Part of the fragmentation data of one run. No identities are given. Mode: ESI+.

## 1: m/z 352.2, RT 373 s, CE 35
118.3[0.024]
235.1[1.000]

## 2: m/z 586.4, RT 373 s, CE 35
234.7[0.010]
235.3[0.130]
351.4[0.141]
352.1[0.331]
467.5[0.010]
468.3[0.073]
469.0[1.000]

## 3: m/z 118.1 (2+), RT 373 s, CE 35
58.3[0.515]
59.3[1.000]
103.0[0.011]
118.2[0.156]

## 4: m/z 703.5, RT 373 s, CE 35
541.1[0.588]
585.5[0.302]
586.1[1.000]

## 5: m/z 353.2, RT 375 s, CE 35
118.4[0.024]
177.1[0.020]
235.2[0.666]
236.2[1.000]
294.2[0.017]
307.0[0.012]
308.0[0.061]

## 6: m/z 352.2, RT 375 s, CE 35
118.3[0.034]
235.1[1.000]

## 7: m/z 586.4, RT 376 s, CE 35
235.2[0.187]
351.6[0.579]
468.4[0.445]
469.1[1.000]

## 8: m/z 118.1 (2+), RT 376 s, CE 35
58.3[0.575]
59.4[1.000]
118.4[0.071]

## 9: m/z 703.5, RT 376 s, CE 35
369.4[1.000]
381.3[0.742]
467.6[0.185]
523.1[0.456]
586.4[0.469]
643.0[0.732]

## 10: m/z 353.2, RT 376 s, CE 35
118.3[0.019]
155.3[0.015]
156.2[0.022]
173.8[0.029]
177.3[0.151]
235.3[0.835]
236.1[1.000]
263.1[0.015]
307.5[0.098]
308.2[0.326]

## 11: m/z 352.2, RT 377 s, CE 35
118.3[0.026]
235.1[1.000]
261.2[0.014]
262.1[0.010]
306.1[0.041]
317.1[0.020]

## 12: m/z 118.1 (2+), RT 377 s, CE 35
58.4[0.583]
59.3[1.000]
118.3[0.146]

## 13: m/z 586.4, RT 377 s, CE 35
234.8[0.107]
252.9[0.066]
332.4[0.129]
351.9[1.000]
404.3[0.066]
439.0[0.098]
469.2[0.790]
570.3[0.154]

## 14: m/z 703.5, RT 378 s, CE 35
462.1[0.806]
464.9[1.000]
501.8[0.273]
541.2[0.922]
542.4[0.633]
635.1[0.666]

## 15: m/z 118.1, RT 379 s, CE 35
57.4[0.020]
58.4[1.000]
59.3[0.925]
74.4[0.010]
118.4[0.062]

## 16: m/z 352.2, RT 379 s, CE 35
231.1[0.053]
235.1[1.000]
241.4[0.058]
262.0[0.029]
306.1[0.126]
308.2[0.086]
311.2[0.144]
322.4[0.037]
329.0[0.051]
334.3[0.175]

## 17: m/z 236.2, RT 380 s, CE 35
86.3[0.553]
87.2[0.065]
118.2[1.000]
119.2[0.451]
132.2[0.033]
133.3[0.029]
166.2[0.048]
179.3[0.012]
200.0[0.012]
218.1[0.033]

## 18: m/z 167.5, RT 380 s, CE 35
95.2[1.000]
107.2[0.154]
111.2[0.167]
120.2[0.207]
121.2[0.987]
123.3[0.127]
126.1[0.216]
139.3[0.312]
149.1[0.858]
150.0[0.110]

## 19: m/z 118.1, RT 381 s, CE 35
58.3[0.923]
59.3[1.000]
100.4[0.084]
118.4[0.092]

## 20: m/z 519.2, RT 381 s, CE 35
177.1[1.000]
258.1[0.124]
333.1[0.028]
348.2[0.870]
362.2[0.117]
373.1[0.045]
383.0[0.030]
440.0[0.029]
483.1[0.051]
501.0[0.040]

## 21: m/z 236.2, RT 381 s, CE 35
86.2[0.847]
87.3[0.071]
118.2[1.000]
119.2[0.343]
132.2[0.042]
133.3[0.032]
166.2[0.088]
200.0[0.011]
218.1[0.033]

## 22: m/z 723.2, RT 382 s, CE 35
378.2[0.130]
381.3[0.338]
440.8[1.000]
568.9[0.192]
632.6[0.140]
704.8[0.062]

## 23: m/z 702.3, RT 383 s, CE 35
643.3[1.000]

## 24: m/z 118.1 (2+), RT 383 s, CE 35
58.4[0.679]
59.4[1.000]
70.3[0.031]
102.9[0.069]
118.4[0.127]

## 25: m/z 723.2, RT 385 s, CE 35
245.1[0.542]
330.6[0.314]
522.9[0.422]
561.1[1.000]
659.6[0.422]

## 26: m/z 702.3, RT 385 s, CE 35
325.0[0.881]
340.9[1.000]

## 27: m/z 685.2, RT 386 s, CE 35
295.5[0.115]
326.2[1.000]
355.2[0.562]
488.1[0.080]
514.3[0.309]

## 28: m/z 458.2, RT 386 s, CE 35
134.2[0.168]
271.0[0.133]
276.9[0.231]
277.9[0.280]
295.1[0.207]
296.0[0.298]
357.0[1.000]
440.8[0.245]

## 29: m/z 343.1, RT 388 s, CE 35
144.9[0.048]
162.9[0.084]
180.2[0.110]
271.0[0.088]
272.3[0.042]
288.8[0.384]
289.9[0.251]
324.3[0.142]
325.0[1.000]
326.0[0.401]

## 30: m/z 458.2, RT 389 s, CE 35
295.4[1.000]
441.5[0.920]

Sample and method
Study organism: Spinacia oleracea
MS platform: LTQ-FT (Thermo Fisher Scientific)
Sample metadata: organism: Spinacia oleracea; cultivar: Nihon; tissue: leaf
Study: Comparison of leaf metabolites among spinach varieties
